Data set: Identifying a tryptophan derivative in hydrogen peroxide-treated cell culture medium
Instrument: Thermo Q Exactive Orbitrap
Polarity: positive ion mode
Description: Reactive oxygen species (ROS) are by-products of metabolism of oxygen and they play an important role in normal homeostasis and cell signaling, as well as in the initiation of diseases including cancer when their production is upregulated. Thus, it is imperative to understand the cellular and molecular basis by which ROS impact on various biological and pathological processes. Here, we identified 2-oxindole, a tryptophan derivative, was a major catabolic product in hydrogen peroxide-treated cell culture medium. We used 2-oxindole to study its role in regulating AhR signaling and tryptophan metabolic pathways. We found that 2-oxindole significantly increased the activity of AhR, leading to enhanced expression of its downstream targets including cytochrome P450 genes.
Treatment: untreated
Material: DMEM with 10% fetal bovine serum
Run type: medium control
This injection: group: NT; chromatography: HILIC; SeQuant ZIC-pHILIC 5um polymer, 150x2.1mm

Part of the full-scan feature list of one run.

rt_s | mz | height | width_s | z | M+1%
12 | 199.1799 | 4.1e5 | 16 | 1 | 9
12 | 230.1379 | 5.4e4 | 13 | - | -
12 | 218.1533 | 4.1e4 | 138 | - | -
12 | 193.1428 | 3.8e4 | 13 | - | -
14 | 102.0917 | 2.8e5 | 24 | 1 | 3
14 | 130.1590 | 2.2e5 | 16 | - | -
14 | 100.0761 | 2.0e5 | 21 | - | -
14 | 202.1432 | 1.8e5 | 13 | 1 | 10
14 | 151.0961 | 9.7e4 | 11 | - | -
14 | 185.1167 | 8.3e4 | 15 | - | -
14 | 74.1090 | 4.4e4 | 8 | - | -
14 | 181.1217 | 3.6e4 | 15 | - | -
14 | 213.1591 | 3.4e4 | 69 | - | -
15 | 123.0554 | 2.6e5 | 24 | 1 | 4
15 | 167.1063 | 1.5e5 | 15 | 1 | 9
15 | 86.0606 | 1.2e5 | 139 | - | -
15 | 536.1642 | 9.6e4 | 24 | - | -
15 | 228.2315 | 6.5e4 | 50 | 1 | 15
15 | 95.0860 | 3.8e4 | 32 | - | -
15 | 188.1275 | 3.7e4 | 21 | - | -
15 | 117.1025 | 3.6e4 | 22 | - | -
17 | 97.0653 | 3.8e4 | 19 | - | -
17 | 97.0401 | 3.4e4 | 22 | - | -
18 | 76.0399 | 3.4e4 | 33 | - | -
19 | 299.1091 | 4.8e4 | 132 | - | -
19 | 537.1641 | 3.9e4 | 27 | - | -
22 | 74.0857 | 4.1e4 | 6 | - | -
22 | 168.9457 | 4.0e4 | 131 | - | -
28 | 102.0554 | 8.1e4 | 54 | - | -
28 | 84.0450 | 4.0e4 | 73 | - | -
29 | 187.1259 | 5.8e4 | 147 | - | -
31 | 199.1687 | 3.4e4 | 138 | - | -
35 | 137.0821 | 1.1e5 | 6 | - | -
35 | 81.0453 | 5.4e4 | 143 | - | -
35 | 85.0402 | 4.2e4 | 24 | - | -
35 | 151.0975 | 4.0e4 | 6 | - | -
35 | 193.1079 | 3.6e4 | 7 | - | -
35 | 179.0923 | 3.6e4 | 15 | - | -
39 | 139.0501 | 6.2e4 | 145 | - | -
39 | 212.1505 | 3.6e4 | 29 | - | -
39 | 304.2472 | 3.4e4 | 129 | - | -
43 | 127.0727 | 3.4e4 | 140 | - | -
55 | 662.4991 | 4.0e4 | 130 | - | -
55 | 212.1504 | 4.0e4 | 25 | - | -
56 | 233.9141 | 4.7e4 | 141 | - | -
60 | 194.1534 | 4.5e4 | 89 | - | -
67 | 400.8863 | 5.1e4 | 118 | - | -
67 | 235.9122 | 4.2e4 | 139 | - | -
75 | 212.1506 | 3.6e4 | 9 | - | -
94 | 261.1200 | 3.4e4 | 129 | - | -
101 | 137.0820 | 4.5e5 | 6 | - | -
101 | 125.0822 | 4.3e5 | 48 | - | -
101 | 122.0714 | 4.2e5 | 6 | - | -
101 | 97.0765 | 4.2e5 | 6 | 1 | 4
101 | 124.0870 | 4.1e5 | 26 | - | -
101 | 113.0712 | 3.0e5 | 6 | - | -
101 | 99.0557 | 2.8e5 | 120 | - | -
101 | 87.0558 | 2.4e5 | 6 | - | -
101 | 117.0660 | 2.3e5 | 6 | - | -
101 | 128.0818 | 2.3e5 | 6 | - | -
101 | 75.0559 | 2.1e5 | 6 | - | -
101 | 114.0664 | 2.0e5 | 6 | - | -
101 | 136.0868 | 2.0e5 | 6 | - | -
101 | 151.0976 | 1.8e5 | 6 | - | -
101 | 154.0971 | 1.8e5 | 6 | - | -
101 | 85.0766 | 1.8e5 | 6 | - | -
101 | 126.0662 | 1.7e5 | 6 | - | -
101 | 152.0815 | 1.5e5 | 6 | - | -
101 | 127.0866 | 1.3e5 | 6 | - | -
101 | 141.0769 | 1.2e5 | 6 | - | -
101 | 179.0922 | 1.2e5 | 6 | - | -
101 | 100.0509 | 1.1e5 | 6 | - | -
101 | 103.0870 | 1.1e5 | 6 | - | -
101 | 123.0667 | 1.1e5 | 6 | - | -
101 | 102.0666 | 1.0e5 | 7 | - | -
101 | 149.0819 | 9.9e4 | 6 | - | -
101 | 167.0924 | 9.9e4 | 6 | - | -
101 | 115.0868 | 9.7e4 | 6 | - | -
101 | 138.0660 | 9.6e4 | 6 | - | -
101 | 156.0764 | 9.3e4 | 6 | - | -
101 | 89.0715 | 9.1e4 | 6 | - | -
101 | 170.0921 | 9.1e4 | 7 | - | -
101 | 139.0976 | 9.0e4 | 6 | - | -
101 | 166.0972 | 8.9e4 | 23 | - | -
101 | 163.0975 | 8.4e4 | 6 | - | -
101 | 145.0970 | 8.1e4 | 6 | - | -
101 | 193.1079 | 7.9e4 | 6 | - | -
101 | 181.1080 | 7.7e4 | 6 | - | -
101 | 165.0768 | 7.3e4 | 6 | - | -
101 | 164.0928 | 6.8e4 | 6 | - | -
101 | 116.0821 | 6.7e4 | 6 | - | -
101 | 142.0973 | 6.6e4 | 6 | - | -
101 | 153.0767 | 5.8e4 | 6 | - | -
101 | 144.0767 | 5.2e4 | 7 | - | -
101 | 108.0559 | 5.0e4 | 6 | - | -
101 | 175.0973 | 5.0e4 | 6 | - | -
101 | 131.0814 | 4.8e4 | 6 | - | -
101 | 138.1024 | 4.7e4 | 6 | - | -
101 | 100.0397 | 4.6e4 | 6 | - | -
101 | 143.0814 | 4.0e4 | 8 | - | -
101 | 150.1023 | 3.9e4 | 6 | - | -
101 | 126.1027 | 3.9e4 | 6 | - | -
101 | 191.0922 | 3.9e4 | 8 | - | -
101 | 182.0920 | 3.7e4 | 12 | - | -
101 | 99.0921 | 3.7e4 | 6 | - | -
101 | 165.1133 | 3.7e4 | 8 | - | -
101 | 148.0867 | 3.7e4 | 13 | - | -
101 | 96.0561 | 3.5e4 | 6 | - | -
101 | 142.0610 | 3.5e4 | 8 | - | -
104 | 144.9273 | 8.9e4 | 132 | - | -
104 | 221.1166 | 7.9e4 | 134 | 1 | 13
108 | 212.0381 | 4.2e4 | 25 | - | -
111 | 256.0581 | 4.1e4 | 134 | - | -
113 | 139.0177 | 1.8e5 | 136 | - | -
113 | 123.0405 | 9.1e4 | 114 | - | -
113 | 164.0665 | 8.3e4 | 143 | - | -
113 | 97.9918 | 5.8e4 | 120 | - | -
113 | 162.9841 | 5.3e4 | 132 | - | -
117 | 130.9665 | 4.2e4 | 113 | - | -
117 | 135.1167 | 3.6e4 | 48 | - | -
119 | 193.0942 | 7.4e4 | 122 | - | -
119 | 145.9853 | 5.4e4 | 141 | - | -
120 | 212.0388 | 4.1e4 | 18 | - | -
128 | 78.9563 | 3.9e4 | 131 | - | -
137 | 140.0816 | 3.2e5 | 12 | - | -
137 | 87.0558 | 1.5e5 | 5 | - | -
137 | 75.0559 | 1.1e5 | 5 | - | -
137 | 117.0660 | 9.4e4 | 7 | - | -
137 | 128.0818 | 9.0e4 | 12 | - | -
137 | 103.0869 | 8.7e4 | 7 | 1 | 13
137 | 89.0715 | 6.5e4 | 7 | - | -
137 | 102.0666 | 5.2e4 | 8 | - | -
140 | 151.0975 | 8.4e4 | 5 | - | -
140 | 179.0923 | 7.0e4 | 10 | - | -
141 | 250.0502 | 1.1e5 | 22 | - | -
142 | 102.1281 | 4.2e5 | 160 | - | -
142 | 239.1383 | 2.4e5 | 137 | - | -
144 | 122.0714 | 2.9e5 | 10 | - | -
144 | 137.0820 | 2.2e5 | 10 | - | -
144 | 154.0972 | 7.0e4 | 12 | - | -
144 | 138.0661 | 6.3e4 | 12 | - | -
144 | 167.0924 | 5.3e4 | 13 | - | -
144 | 193.1079 | 5.2e4 | 10 | - | -
144 | 164.0927 | 3.9e4 | 12 | - | -
144 | 175.0974 | 3.5e4 | 10 | - | -
145 | 214.0904 | 3.5e5 | 16 | - | -
145 | 212.0392 | 9.1e4 | 12 | - | -
146 | 766.5573 | 1.2e5 | 12 | 1 | 47
146 | 466.2271 | 4.0e4 | 51 | - | -
147 | 212.0374 | 7.4e4 | 11 | - | -
147 | 887.5608 | 6.6e4 | 9 | - | -
147 | 277.1273 | 6.2e4 | 139 | - | -
147 | 625.5178 | 4.4e4 | 9 | - | -
149 | 646.6118 | 3.1e5 | 10 | 1 | 42
149 | 627.5337 | 1.7e5 | 15 | 1 | 47
149 | 339.2884 | 1.4e5 | 17 | 1 | 26
149 | 577.5179 | 1.0e5 | 11 | 1 | 45
149 | 788.5426 | 8.5e4 | 11 | 1 | 61
149 | 212.1514 | 7.2e4 | 13 | - | -
149 | 190.1069 | 5.7e4 | 136 | - | -
149 | 814.5586 | 5.3e4 | 10 | - | -
149 | 599.5021 | 5.2e4 | 5 | - | -
149 | 622.6124 | 4.7e4 | 10 | - | -
149 | 313.1747 | 3.9e4 | 49 | - | -
149 | 558.5083 | 3.9e4 | 7 | - | -
150 | 648.6280 | 3.2e5 | 12 | 1 | 54
150 | 752.5580 | 3.0e5 | 28 | - | -
150 | 612.5549 | 2.2e5 | 16 | 1 | 42
150 | 838.5580 | 2.0e5 | 11 | 1 | 52
150 | 702.5416 | 1.8e5 | 29 | 1 | 43
150 | 620.5965 | 1.6e5 | 12 | 1 | 50
150 | 646.5763 | 1.6e5 | 17 | 1 | 43
150 | 638.5706 | 1.6e5 | 14 | 1 | 40
150 | 762.5259 | 1.6e5 | 15 | 1 | 55
150 | 566.5494 | 1.5e5 | 15 | 1 | 56
150 | 902.5732 | 1.4e5 | 14 | 1 | 60
150 | 876.5578 | 1.3e5 | 12 | - | -
150 | 276.1433 | 9.7e4 | 158 | - | -
150 | 662.5711 | 9.4e4 | 10 | - | -
150 | 534.2533 | 9.2e4 | 26 | - | -
150 | 610.5391 | 9.1e4 | 13 | - | -
150 | 640.5869 | 8.1e4 | 8 | - | -
150 | 672.5916 | 8.0e4 | 9 | - | -
150 | 598.5760 | 7.6e4 | 10 | - | -
150 | 660.5553 | 6.8e4 | 13 | - | -
150 | 434.0309 | 6.6e4 | 9 | - | -
150 | 672.6119 | 4.8e4 | 5 | - | -
150 | 449.2200 | 4.7e4 | 12 | - | -
150 | 813.5439 | 4.5e4 | 8 | - | -
150 | 90.8321 | 4.5e4 | 7 | - | -
150 | 930.6038 | 3.6e4 | 8 | - | -
152 | 725.5295 | 2.4e5 | 21 | - | -
152 | 813.6825 | 2.2e5 | 57 | 1 | 65
152 | 369.3510 | 2.2e5 | 14 | - | -
152 | 644.5597 | 1.8e5 | 15 | 1 | 52
152 | 800.6511 | 1.3e5 | 23 | - | -
152 | 884.5417 | 1.2e5 | 12 | 1 | 77
152 | 785.6513 | 1.2e5 | 39 | - | -
152 | 584.5235 | 1.1e5 | 16 | - | -
152 | 536.5023 | 1.1e5 | 15 | 1 | 53
